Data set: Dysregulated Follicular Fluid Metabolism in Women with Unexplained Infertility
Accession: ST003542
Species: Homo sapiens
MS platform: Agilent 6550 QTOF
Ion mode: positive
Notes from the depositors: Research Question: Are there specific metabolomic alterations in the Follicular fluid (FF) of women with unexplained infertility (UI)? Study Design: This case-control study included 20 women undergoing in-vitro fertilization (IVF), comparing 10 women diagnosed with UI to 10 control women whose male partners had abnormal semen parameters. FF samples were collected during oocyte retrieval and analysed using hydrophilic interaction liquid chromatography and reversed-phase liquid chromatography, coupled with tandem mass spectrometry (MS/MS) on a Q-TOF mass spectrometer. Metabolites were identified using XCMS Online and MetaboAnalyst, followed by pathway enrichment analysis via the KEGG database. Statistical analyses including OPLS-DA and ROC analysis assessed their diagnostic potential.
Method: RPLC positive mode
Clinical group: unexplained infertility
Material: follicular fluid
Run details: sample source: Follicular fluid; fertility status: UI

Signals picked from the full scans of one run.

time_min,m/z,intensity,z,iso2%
16.53,887.591,2.0e3,-,-
16.53,344.220,1.7e3,-,-
16.53,600.510,1.6e3,-,-
16.53,860.511,1.4e3,-,-
16.59,391.278,8.2e3,-,-
16.59,251.123,7.0e3,-,-
16.59,384.341,5.1e3,-,-
16.59,310.306,5.1e3,-,-
16.59,179.068,3.7e3,-,-
16.59,195.120,3.6e3,-,-
16.59,116.105,3.4e3,-,-
16.59,194.969,3.3e3,-,-
16.59,209.149,2.7e3,-,-
16.59,327.295,2.7e3,-,-
16.59,253.010,2.6e3,-,-
16.59,193.119,2.2e3,-,-
16.59,832.481,1.8e3,-,-
16.59,392.222,1.7e3,-,-
16.59,424.354,1.6e3,-,-
16.59,366.367,1.6e3,-,-
16.59,394.346,1.4e3,-,-
16.59,834.489,1.4e3,-,-
16.69,356.237,9.9e3,1,-
16.69,419.309,9.6e3,1,-
16.69,209.115,4.3e3,-,-
16.69,149.020,4.0e3,-,-
16.69,279.155,3.1e3,-,-
16.69,358.326,3.1e3,-,-
16.69,321.310,3.0e3,-,-
16.69,406.237,2.9e3,-,-
16.69,167.068,2.4e3,-,-
16.69,336.320,2.4e3,-,-
16.69,237.107,2.4e3,-,-
16.69,223.130,2.3e3,-,-
16.69,293.169,2.3e3,-,-
16.69,237.145,2.3e3,-,-
16.69,578.367,2.1e3,-,-
16.69,384.767,2.0e3,-,-
16.69,483.641,2.0e3,-,-
16.69,470.231,1.8e3,-,-
16.69,179.103,1.7e3,-,-
16.69,316.235,1.7e3,-,-
16.69,195.098,1.7e3,-,-
16.69,233.112,1.7e3,-,-
16.69,381.201,1.6e3,-,-
16.69,229.140,1.4e3,-,-
16.69,464.280,1.3e3,-,-
16.74,534.364,7.0e3,-,-
16.74,809.635,5.4e3,-,-
16.74,114.089,4.4e3,-,-
16.74,627.526,4.4e3,-,-
16.74,364.337,4.3e3,-,-
16.74,408.362,4.2e3,-,-
16.74,773.638,3.5e3,-,-
16.74,538.333,3.1e3,-,-
16.74,256.259,3.0e3,-,-
16.74,909.535,2.9e3,-,-
16.74,296.181,2.7e3,-,-
16.74,135.078,2.6e3,-,-
16.74,284.289,2.5e3,-,-
16.74,426.313,2.5e3,-,-
16.74,235.165,2.4e3,-,-
16.74,398.756,1.5e3,-,-
16.74,115.052,1.4e3,-,-
16.80,675.534,8.6e3,1,-
16.80,938.534,6.4e3,-,-
16.80,689.550,5.0e3,-,-
16.80,940.535,4.6e3,1,-
16.80,941.486,3.6e3,-,-
16.80,362.227,3.0e3,-,-
16.80,936.517,2.4e3,-,-
16.80,255.118,2.0e3,-,-
16.80,591.254,1.3e3,-,-
16.84,127.016,8.3e3,-,-
16.84,828.429,7.3e3,1,62
16.84,909.455,7.2e3,1,108
16.84,592.461,7.2e3,1,-
16.84,883.424,5.2e3,-,-
16.84,572.361,5.1e3,1,-
16.84,552.393,4.4e3,-,-
16.84,885.428,4.2e3,-,-
16.84,913.460,4.0e3,-,-
16.84,564.430,4.0e3,-,-
16.84,952.449,3.0e3,-,-
16.84,950.449,2.9e3,-,-
16.84,112.998,2.6e3,-,-
16.84,907.431,2.5e3,-,-
16.84,978.469,2.5e3,-,-
16.84,538.378,2.5e3,-,-
16.84,608.262,2.4e3,-,-
16.84,536.349,2.2e3,-,-
16.84,976.461,2.1e3,-,-
16.84,962.456,1.9e3,-,-
16.84,606.441,1.6e3,-,-
16.93,733.260,8.1e3,-,-
16.93,734.256,8.0e3,-,-
16.93,482.317,7.5e3,1,-
16.93,562.251,4.2e3,-,-
16.93,716.243,4.1e3,-,-
16.93,668.251,3.7e3,-,-
16.93,502.321,3.6e3,-,-
16.93,281.658,3.5e3,-,-
16.93,754.239,3.4e3,-,-
16.93,515.307,2.9e3,-,-
16.93,598.283,2.8e3,-,-
16.93,504.340,2.7e3,-,-
16.93,508.334,2.6e3,-,-
16.93,628.214,2.4e3,-,-
16.93,679.261,2.3e3,-,-
16.93,604.295,2.2e3,-,-
16.99,611.234,1.0e4,1,-
16.99,468.301,8.8e3,1,-
16.99,267.643,7.5e3,-,-
16.99,570.255,6.8e3,1,36
16.99,621.196,6.5e3,-,-
16.99,688.215,6.3e3,-,-
16.99,690.214,5.8e3,-,-
16.99,752.234,5.0e3,-,-
16.99,666.254,5.0e3,-,-
16.99,576.271,4.9e3,-,-
16.99,566.314,4.9e3,-,-
16.99,750.229,4.8e3,-,-
16.99,633.220,4.5e3,1,-
16.99,268.149,4.2e3,-,-
16.99,700.232,4.2e3,-,-
16.99,623.194,4.2e3,-,-
16.99,296.663,4.1e3,-,-
16.99,580.283,4.1e3,-,-
16.99,279.643,4.0e3,-,-
16.99,635.230,3.6e3,-,-
16.99,534.288,3.6e3,-,-
16.99,679.154,2.8e3,-,-
16.99,645.192,2.5e3,-,-
16.99,644.185,2.5e3,-,-
16.99,459.241,2.4e3,-,-
16.99,594.254,2.4e3,-,-
16.99,600.274,2.2e3,-,-
16.99,191.965,1.9e3,-,-
16.99,127.977,1.8e3,-,-
16.99,208.982,1.6e3,-,-
16.99,149.939,1.3e3,-,-
17.06,148.942,6.2e3,-,-
17.06,141.956,5.8e3,-,-
17.06,189.968,5.3e3,-,-
17.06,131.927,3.8e3,-,-
17.06,206.983,3.0e3,-,-
17.06,159.968,2.6e3,-,-
17.06,239.101,2.5e3,-,-
17.06,169.987,2.3e3,-,-
17.06,172.953,2.2e3,-,-
17.06,217.012,2.1e3,-,-
17.06,150.940,2.0e3,-,-
17.06,128.997,1.7e3,-,-
17.06,243.178,1.7e3,-,-
17.06,155.972,1.7e3,-,-
17.06,144.993,1.6e3,-,-
17.06,187.000,1.6e3,-,-
17.06,189.017,1.4e3,-,-
17.13,144.099,6.5e3,-,-
17.13,125.984,6.0e3,-,-
17.13,333.099,1.6e3,-,-
17.13,133.925,1.6e3,-,-
17.13,308.757,1.5e3,-,-
17.13,102.090,1.5e3,-,-
17.13,192.012,1.4e3,-,-
17.13,192.841,1.3e3,-,-
17.13,366.715,9.3e2,-,-
17.13,174.951,8.9e2,-,-
17.13,248.802,8.7e2,-,-
17.13,368.712,8.6e2,-,-
17.13,306.760,8.4e2,-,-
17.13,167.009,7.7e2,-,-
17.20,152.054,6.6e3,-,-
17.20,194.114,5.0e3,-,-
17.20,154.987,3.1e3,-,-
17.20,190.929,1.5e3,-,-
17.20,132.099,1.4e3,-,-
17.20,123.052,1.3e3,-,-
17.20,147.111,8.4e2,-,-
17.20,151.109,7.5e2,-,-
17.20,114.964,6.9e2,-,-
17.20,166.083,6.5e2,-,-
17.20,131.160,6.3e2,-,-
17.20,133.099,5.5e2,-,-
17.28,172.003,3.8e3,-,-
17.28,114.982,2.3e3,-,-
17.28,120.080,1.1e3,-,-
17.28,114.054,8.7e2,-,-
17.28,210.110,6.3e2,-,-
17.28,149.093,5.7e2,-,-
17.33,111.982,1.4e3,-,-
17.33,174.053,9.4e2,-,-
17.33,157.973,9.1e2,-,-
17.33,140.031,9.0e2,-,-
17.33,141.089,6.9e2,-,-
17.33,170.021,6.3e2,-,-
17.33,190.065,5.3e2,-,-
17.37,113.105,2.5e3,-,-
17.37,207.077,2.4e3,-,-
17.37,175.050,1.8e3,-,-
17.37,179.024,1.6e3,-,-
17.37,144.980,1.3e3,-,-
17.37,278.964,1.1e3,-,-
17.37,174.070,1.0e3,-,-
17.37,199.085,8.5e2,-,-
17.37,326.911,8.0e2,-,-
17.37,235.001,7.2e2,-,-
17.37,284.928,6.6e2,-,-
17.37,196.030,6.0e2,-,-
17.37,222.983,5.0e2,-,-
17.37,156.099,5.0e2,-,-
17.44,175.015,5.6e3,-,-
17.44,161.037,5.1e3,-,-
17.44,197.028,4.3e3,-,-
17.44,195.033,3.2e3,-,-
17.44,214.968,3.1e3,-,-
17.44,191.083,2.7e3,-,-
17.44,221.073,2.7e3,1,-
17.44,219.093,2.0e3,-,-
17.44,133.041,2.0e3,-,-
17.44,137.035,1.9e3,-,-
17.44,139.034,1.5e3,-,-
17.44,207.058,1.5e3,-,-
17.44,205.060,1.3e3,-,-
17.44,250.978,1.3e3,-,-
17.44,142.046,1.2e3,-,-
17.44,159.058,1.1e3,-,-
17.44,183.049,1.1e3,-,-
17.44,204.059,1.1e3,-,-
17.44,205.078,1.1e3,-,-
17.44,190.939,1.0e3,-,-
17.44,145.963,1.0e3,-,-
17.44,167.065,9.8e2,-,-
17.44,146.977,9.4e2,-,-
17.44,136.992,8.7e2,-,-
17.44,156.009,8.6e2,-,-
17.44,138.988,8.6e2,-,-
17.44,238.990,8.0e2,-,-
17.44,280.907,8.0e2,-,-
17.44,170.990,7.8e2,-,-
17.44,220.090,7.7e2,-,-
17.44,157.049,7.0e2,-,-
17.44,233.055,6.1e2,-,-
17.44,195.001,5.9e2,-,-
17.44,189.064,5.8e2,-,-
17.44,248.936,5.7e2,-,-
17.44,268.943,4.9e2,-,-
17.44,212.015,4.8e2,-,-
17.44,402.846,4.8e2,-,-
17.44,420.858,4.4e2,-,-
17.44,234.071,4.4e2,-,-
17.49,181.059,8.0e3,1,-
17.49,180.063,7.5e3,-,-
17.49,209.073,5.1e3,1,-
17.49,193.078,3.6e3,-,-
17.49,117.047,3.3e3,-,-
17.49,177.047,3.0e3,-,-
17.49,239.047,2.9e3,-,-
17.49,211.017,2.9e3,-,-
17.49,147.021,2.9e3,-,-
17.49,189.031,2.7e3,-,-
17.49,213.014,2.7e3,-,-
17.49,221.109,2.3e3,-,-
17.49,238.029,2.2e3,-,-
17.49,219.112,1.9e3,-,-
17.49,175.088,1.8e3,-,-
17.49,101.017,1.5e3,-,-
17.49,192.935,1.2e3,-,-
17.49,270.914,1.1e3,-,-
17.49,198.025,1.0e3,-,-
17.49,102.011,1.0e3,-,-
17.49,147.053,9.7e2,-,-
17.49,128.982,8.9e2,-,-
17.49,203.061,8.8e2,-,-
17.49,145.032,8.7e2,-,-
17.49,271.054,8.6e2,-,-
17.49,193.044,8.3e2,-,-
17.49,202.997,8.1e2,-,-
17.49,258.925,8.1e2,-,-
17.49,149.034,8.0e2,-,-
17.49,231.026,7.3e2,-,-
17.49,132.118,7.0e2,-,-
17.49,215.966,6.7e2,-,-
17.49,121.006,6.5e2,-,-
17.49,418.901,6.4e2,-,-
17.49,235.069,5.9e2,-,-
17.49,319.012,5.6e2,-,-
17.49,165.062,5.6e2,-,-
17.49,123.002,5.5e2,-,-
17.49,196.958,5.1e2,-,-
17.49,396.918,4.6e2,-,-
17.54,199.997,6.2e3,-,-
17.54,255.044,6.2e3,-,-
17.54,258.038,3.3e3,-,-
17.54,240.024,3.0e3,-,-
17.54,239.027,2.8e3,-,-
17.54,200.997,2.4e3,-,-
17.54,198.002,2.3e3,-,-
17.54,273.009,1.8e3,-,-
17.54,241.044,1.6e3,-,-
17.54,229.007,1.5e3,-,-
17.54,122.022,9.9e2,-,-
17.54,328.954,9.8e2,-,-
17.54,129.099,9.4e2,-,-
17.54,227.013,9.3e2,-,-
17.54,194.077,8.7e2,-,-
17.54,360.929,8.0e2,-,-
17.54,269.058,7.1e2,-,-
17.54,192.058,6.8e2,-,-
17.54,102.946,6.2e2,-,-
17.54,253.063,5.1e2,-,-
17.54,216.024,4.8e2,-,-
17.54,164.942,4.7e2,-,-
17.54,268.918,4.6e2,-,-
17.54,132.900,4.3e2,-,-
17.54,428.836,4.1e2,-,-
17.60,259.051,2.8e3,-,-
17.60,237.033,2.1e3,-,-
17.60,161.070,1.3e3,-,-
17.60,179.988,1.3e3,-,-
17.60,143.036,1.2e3,-,-
17.60,156.975,1.2e3,-,-
17.60,216.966,1.1e3,-,-
17.60,256.044,1.1e3,-,-
17.60,300.960,9.7e2,-,-
17.60,153.065,9.5e2,-,-
17.60,256.968,8.1e2,-,-
17.60,335.033,6.6e2,-,-
17.60,123.017,6.5e2,-,-
17.60,285.053,5.9e2,-,-
17.60,216.060,5.7e2,-,-
17.60,306.904,5.1e2,-,-
17.60,362.856,3.6e2,-,-
17.66,276.974,3.0e3,-,-
17.66,287.049,1.6e3,-,-
17.66,316.009,1.4e3,-,-
17.66,333.021,1.3e3,-,-
17.66,215.014,9.5e2,-,-
17.66,214.012,7.8e2,-,-
17.66,297.994,7.0e2,-,-
17.66,326.958,5.7e2,-,-
17.66,174.065,5.6e2,-,-
17.66,225.060,5.6e2,-,-
17.66,345.019,5.1e2,-,-
17.66,334.018,5.1e2,-,-
17.66,173.127,4.9e2,-,-
17.66,140.961,4.8e2,-,-
17.66,179.961,3.4e2,-,-
17.69,376.894,1.9e3,-,-
17.69,274.979,1.5e3,-,-
17.69,298.917,6.8e2,-,-
17.69,374.976,6.7e2,-,-
17.75,329.025,1.2e3,-,-
17.75,317.007,1.2e3,-,-
17.75,275.005,9.3e2,-,-
17.75,103.954,8.5e2,-,-
17.75,120.079,8.4e2,-,-
17.75,357.055,6.0e2,-,-
17.75,171.056,5.6e2,-,-
17.75,194.007,4.7e2,-,-
17.80,316.966,1.1e3,-,-
17.80,136.038,7.1e2,-,-
17.80,236.070,3.8e2,-,-
17.80,175.973,3.7e2,-,-
17.80,160.971,3.1e2,-,-
17.82,131.115,7.6e3,-,-
17.82,147.981,8.9e2,-,-
17.82,278.968,7.3e2,-,-
17.82,245.095,6.1e2,-,-
17.82,253.212,5.6e2,-,-
17.82,185.024,4.5e2,-,-
17.88,111.966,9.9e2,-,-
17.88,258.965,7.4e2,-,-
17.88,114.053,7.3e2,-,-
17.88,241.007,7.2e2,-,-
17.88,165.015,5.6e2,-,-
17.88,135.964,5.5e2,-,-
17.88,126.062,4.6e2,-,-
17.88,255.103,4.5e2,-,-
17.88,297.088,3.9e2,-,-
17.88,318.929,3.5e2,-,-
17.93,188.006,7.0e2,-,-
17.93,188.979,5.4e2,-,-
17.93,207.094,5.4e2,-,-
17.93,138.961,4.2e2,-,-
17.93,235.960,3.9e2,-,-
17.93,145.130,3.7e2,-,-
17.97,150.054,7.4e2,-,-
18.01,128.948,1.2e3,-,-
18.01,147.945,5.5e2,-,-
18.01,185.994,5.0e2,-,-
18.01,301.965,4.1e2,-,-
18.01,213.072,4.0e2,-,-
18.01,207.133,3.5e2,-,-
18.03,189.017,1.5e3,-,-
18.03,227.073,6.8e2,-,-
18.03,117.990,4.5e2,-,-
18.03,188.088,4.2e2,-,-
18.07,157.970,7.2e2,-,-
18.07,186.018,5.7e2,-,-
